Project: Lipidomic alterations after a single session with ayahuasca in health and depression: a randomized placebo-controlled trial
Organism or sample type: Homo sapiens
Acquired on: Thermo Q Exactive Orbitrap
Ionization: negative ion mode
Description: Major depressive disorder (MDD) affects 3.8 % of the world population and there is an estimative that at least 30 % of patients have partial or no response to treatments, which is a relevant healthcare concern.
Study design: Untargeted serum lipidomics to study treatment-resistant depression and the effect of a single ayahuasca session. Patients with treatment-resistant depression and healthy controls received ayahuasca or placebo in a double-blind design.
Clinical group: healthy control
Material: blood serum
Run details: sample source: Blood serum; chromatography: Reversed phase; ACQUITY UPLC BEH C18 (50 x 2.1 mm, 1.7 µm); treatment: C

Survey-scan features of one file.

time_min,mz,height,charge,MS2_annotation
10.52,597.350,9.4e5,1,
10.52,633.327,8.8e5,1,
10.52,381.374,7.3e5,-,
10.52,292.946,6.9e5,-,
10.53,519.241,1.3e6,1,
10.53,217.039,1.0e6,-,
10.53,390.914,6.5e5,-,
10.54,818.593,3.6e6,-,
10.54,603.252,4.4e5,-,
10.55,254.961,1.3e6,-,
10.55,284.991,1.2e6,-,
10.56,137.028,6.3e5,-,
10.56,218.999,5.4e5,-,
10.56,674.350,5.1e5,-,
10.58,202.988,4.2e6,1,
10.58,127.001,2.6e6,-,
10.58,819.596,1.8e6,-,
10.58,330.893,6.6e5,-,
10.58,869.676,4.5e5,-,
10.58,750.305,4.4e5,-,
10.59,366.994,8.2e5,-,
10.59,547.313,6.5e5,-,
10.59,187.010,6.1e5,-,
10.59,408.870,4.4e5,-,
10.60,352.929,2.0e6,-,
10.60,414.887,8.4e5,-,
10.60,318.996,6.5e5,-,
10.60,453.289,5.6e5,-,
10.61,210.932,8.6e5,-,
10.63,565.378,2.5e6,-,
10.63,741.336,9.8e5,-,
10.63,692.338,9.7e5,-,
10.63,748.333,9.3e5,-,
10.63,434.932,7.4e5,-,
10.63,451.452,5.3e5,-,
10.63,483.264,4.3e5,-,
10.65,666.319,8.9e5,-,
10.66,605.480,2.3e6,1,
10.66,628.344,1.7e6,1,
10.66,141.022,4.5e5,-,
10.66,448.997,4.3e5,-,
10.67,566.381,1.0e6,1,
10.67,434.862,7.5e5,-,
10.67,220.179,6.9e5,-,
10.67,749.331,6.1e5,-,
10.67,581.435,5.5e5,-,
10.67,352.949,4.8e5,-,
10.68,215.005,2.4e6,-,
10.70,687.364,1.0e7,1,
10.70,374.992,3.8e6,-,
10.70,627.343,3.3e6,-,
10.70,663.320,3.2e6,-,
10.70,690.338,3.1e6,1,
10.70,664.322,2.3e6,-,
10.70,665.317,1.9e6,-,
10.70,747.331,1.4e6,-,
10.70,900.596,9.4e5,-,
10.70,742.338,7.0e5,-,
10.70,143.021,5.8e5,-,
10.70,476.985,4.8e5,-,
10.71,220.996,1.8e6,-,
10.71,723.287,8.4e5,1,
10.71,820.599,5.8e5,-,
10.71,611.366,5.2e5,-,
10.72,299.006,1.2e7,1,
10.72,395.390,7.4e5,-,
10.72,465.468,7.4e5,-,
10.72,400.999,7.3e5,-,
10.72,336.910,6.3e5,-,
10.72,418.913,5.3e5,-,
10.72,866.593,4.4e5,-,
10.73,381.009,4.8e6,-,
10.73,314.928,1.8e6,-,
10.73,633.619,1.0e6,-,
10.73,516.936,4.5e5,-,
10.74,612.367,4.4e5,-,
10.77,279.918,5.7e5,-,
10.77,634.623,5.4e5,-,
10.77,237.993,4.6e5,-,
10.78,274.972,1.2e6,-,
10.79,456.996,1.7e6,-,
10.79,538.999,7.1e5,-,
10.79,141.011,4.5e5,-,
10.80,463.013,1.6e6,1,
10.80,390.313,1.3e6,-,
10.80,387.026,1.1e6,-,
10.80,219.007,1.1e6,-,
10.80,837.327,6.4e5,-,
10.81,239.060,7.2e5,-,
10.81,382.013,6.6e5,-,
10.83,223.020,3.4e6,-,
10.83,873.304,4.4e5,-,
10.84,142.020,2.9e6,-,
10.84,228.040,6.6e5,-,
10.84,217.014,5.5e5,-,
10.85,305.023,2.5e6,-,
10.85,279.918,1.1e6,-,
10.85,250.982,6.2e5,-,
10.86,358.946,5.2e5,-,
10.86,623.574,4.5e5,-,
10.87,653.537,5.1e5,-,
10.87,375.996,4.9e5,-,
10.89,299.081,2.0e6,-,
10.89,493.499,7.5e5,1,
10.90,409.405,5.5e5,-,
10.91,675.666,1.2e6,1,
10.91,679.553,5.5e5,1,
10.92,112.986,3.2e6,-,
10.93,507.515,7.5e5,1,
10.94,198.048,5.7e5,-,
10.94,351.221,4.7e5,-,
10.96,229.038,5.6e5,-,
10.97,137.028,9.0e5,-,
10.98,216.994,4.7e5,-,
10.99,655.553,6.4e5,1,
10.99,545.016,5.9e5,-,
11.00,651.605,1.2e6,1,C40H79N2O4-
11.00,423.421,6.4e5,1,
11.02,654.580,5.2e5,-,
11.02,949.856,4.9e5,1,
11.03,609.387,8.5e5,-,
11.03,717.714,8.3e5,1,
11.06,908.566,6.3e5,-,
11.08,124.991,6.0e6,-,
11.09,136.991,1.0e6,-,
11.09,536.550,4.4e5,-,
11.10,683.594,7.5e5,1,
11.10,549.562,7.3e5,1,
11.10,535.546,7.3e5,-,
11.11,749.553,5.2e5,-,
11.12,856.562,2.9e6,-,
11.12,389.274,1.3e6,1,
11.12,907.563,1.0e6,-,
11.12,773.599,7.2e5,-,
11.12,776.576,4.6e5,-,
11.13,794.572,8.6e5,-,
11.13,1039.529,6.6e5,-,
11.13,379.253,6.3e5,-,
11.15,858.567,1.1e6,1,
11.16,759.760,6.9e5,1,
11.16,1041.530,5.6e5,-,
11.16,913.558,5.5e5,1,
11.18,979.560,5.7e5,1,
11.19,795.569,4.9e5,-,
11.21,853.591,1.1e7,1,
11.21,829.547,4.7e6,1,
11.21,857.567,2.1e6,-,
11.21,793.567,1.5e6,-,
11.21,762.600,1.3e6,-,
11.21,935.595,9.8e5,1,
11.21,986.600,9.0e5,-,
11.21,716.588,8.5e5,-,
11.21,866.611,6.9e5,1,
11.21,1040.531,5.7e5,-,
11.22,577.593,7.6e5,1,
11.22,839.575,4.8e5,-,
11.23,701.594,4.5e5,1,
11.24,763.601,5.6e5,-,
11.24,981.562,4.4e5,-,
11.25,761.598,2.0e6,-,
11.25,865.607,8.1e5,-,
11.25,591.609,7.0e5,1,
11.25,858.619,6.0e5,-,
11.27,799.554,5.0e5,-,
11.28,715.587,1.4e6,-,
11.28,902.589,1.2e6,-,
11.28,903.586,1.2e6,-,
11.28,929.605,1.0e6,-,
11.28,895.638,8.7e5,-,
11.28,987.599,5.6e5,-,
11.30,925.631,4.8e6,1,
11.30,985.598,9.5e5,-,
11.30,857.616,8.5e5,-,
11.30,755.570,7.1e5,-,
11.31,775.614,5.9e7,1,
11.31,778.588,1.3e7,1,
11.31,930.606,6.9e5,-,
11.31,841.590,6.2e5,1,
11.31,896.640,5.4e5,1,
11.31,961.553,4.3e5,-,
11.32,751.569,7.7e6,1,
11.32,901.586,1.9e6,-,
11.32,803.645,1.7e6,1,
11.32,829.585,1.6e6,1,
11.32,928.599,1.4e6,-,
11.32,979.605,5.3e5,1,
11.32,717.589,4.6e5,-,
11.34,633.656,5.6e5,-,
11.34,619.640,4.7e5,1,
11.35,904.586,7.2e5,-,
11.36,778.617,3.6e6,-,
11.39,805.648,5.5e5,-,
11.39,831.587,4.6e5,-,
11.42,115.077,1.3e6,-,
11.42,661.687,5.5e5,-,
11.43,137.028,8.2e5,-,
11.45,197.049,1.2e7,1,
11.45,279.918,1.1e6,-,
11.47,675.703,5.0e5,1,
11.52,199.046,4.9e5,-,
